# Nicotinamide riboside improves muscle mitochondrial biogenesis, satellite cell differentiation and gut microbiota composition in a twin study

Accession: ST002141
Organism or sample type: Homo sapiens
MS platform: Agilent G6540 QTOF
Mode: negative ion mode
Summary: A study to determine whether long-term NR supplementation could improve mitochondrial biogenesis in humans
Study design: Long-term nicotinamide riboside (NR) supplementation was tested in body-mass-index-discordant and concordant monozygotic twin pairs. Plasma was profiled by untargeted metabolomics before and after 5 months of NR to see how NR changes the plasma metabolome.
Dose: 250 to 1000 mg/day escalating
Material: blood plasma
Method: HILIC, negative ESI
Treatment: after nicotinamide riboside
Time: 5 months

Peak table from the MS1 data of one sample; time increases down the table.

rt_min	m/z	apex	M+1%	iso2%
0.66	241.009	1.1e3	-	-
0.67	739.001	1.4e3	-	-
0.67	727.008	1.4e3	-	-
0.67	823.006	1.0e3	-	-
0.67	310.995	1.0e3	-	-
0.67	873.014	1.0e3	-	-
0.68	412.997	1.6e3	-	-
0.68	670.999	1.5e3	-	-
0.68	735.008	1.4e3	-	-
0.68	805.002	1.4e3	-	-
0.68	328.996	1.3e3	-	-
0.68	238.996	1.3e3	-	-
0.68	783.006	1.3e3	-	-
0.68	803.003	1.3e3	-	-
0.68	190.994	1.2e3	-	-
0.68	252.990	1.2e3	-	-
0.68	293.176	1.1e3	-	-
0.68	206.990	1.1e3	-	-
0.69	212.992	1.6e3	-	-
0.69	807.002	1.6e3	-	-
0.69	280.990	1.5e3	-	-
0.69	278.991	1.5e3	-	-
0.69	694.994	1.4e3	-	-
0.69	256.992	1.3e3	-	-
0.69	733.004	1.2e3	-	-
0.70	613.005	1.5e3	-	-
0.70	827.006	1.4e3	-	-
0.70	753.007	1.3e3	-	-
0.71	560.999	1.6e3	-	-
0.71	792.532	1.4e3	-	-
0.71	296.993	1.4e3	-	-
0.71	983.010	1.3e3	-	-
0.71	272.997	1.2e3	-	-
0.72	752.997	1.2e3	-	-
0.72	247.000	1.0e3	-	-
0.73	766.538	1.6e3	-	-
0.73	608.998	1.4e3	-	-
0.74	480.994	1.3e3	-	-
0.74	911.005	1.2e3	-	-
0.74	847.001	1.2e3	-	-
0.74	758.999	1.1e3	-	-
0.75	572.994	1.3e3	-	-
0.75	230.987	1.3e3	-	-
0.75	410.996	1.2e3	-	-
0.76	742.540	1.6e3	-	-
0.76	740.521	1.1e3	-	-
0.76	955.008	9.8e2	-	-
0.77	711.002	1.6e3	-	-
0.77	404.993	1.6e3	-	-
0.77	280.984	1.5e3	-	-
0.78	714.507	1.3e3	-	-
0.78	365.000	1.2e3	-	-
0.79	603.003	1.4e3	-	-
0.79	348.992	1.3e3	-	-
0.79	855.001	1.1e3	-	-
0.79	837.004	1.0e3	-	-
0.80	510.993	1.6e3	-	-
0.80	402.989	1.3e3	-	-
0.80	119.036	1.1e3	-	-
0.80	266.995	1.1e3	-	-
0.81	464.994	1.5e3	-	-
0.81	416.999	1.3e3	-	-
0.81	691.005	1.1e3	-	-
0.82	421.000	1.5e3	-	-
0.82	270.997	1.0e3	-	-
0.83	426.987	1.4e3	-	-
0.83	362.990	1.2e3	-	-
0.83	676.995	1.1e3	-	-
0.84	256.987	1.6e3	-	-
0.84	567.005	1.3e3	-	-
0.84	280.986	1.2e3	-	-
0.84	730.996	1.1e3	-	-
0.85	225.062	1.4e3	-	-
0.85	696.994	1.1e3	-	-
0.86	444.989	1.4e3	-	-
0.86	843.003	1.3e3	-	-
0.88	330.987	1.4e3	-	-
0.88	399.000	1.3e3	-	-
0.89	626.996	1.2e3	-	-
0.89	927.005	1.1e3	-	-
0.90	340.996	1.6e3	-	-
0.90	749.000	1.5e3	-	-
0.90	859.011	1.3e3	-	-
0.90	831.002	1.2e3	-	-
0.90	378.991	1.1e3	-	-
0.90	290.996	9.8e2	-	-
0.90	789.007	9.8e2	-	-
0.91	769.004	1.3e3	-	-
0.92	412.986	1.5e3	-	-
0.93	366.991	1.3e3	-	-
0.93	348.995	1.3e3	-	-
0.93	821.005	1.2e3	-	-
0.93	815.005	1.2e3	-	-
0.93	762.997	1.1e3	-	-
0.93	524.993	1.1e3	-	-
0.93	852.996	1.1e3	-	-
0.94	519.000	1.4e3	-	-
0.94	681.005	1.3e3	-	-
0.94	841.005	1.1e3	-	-
0.94	867.011	1.0e3	-	-
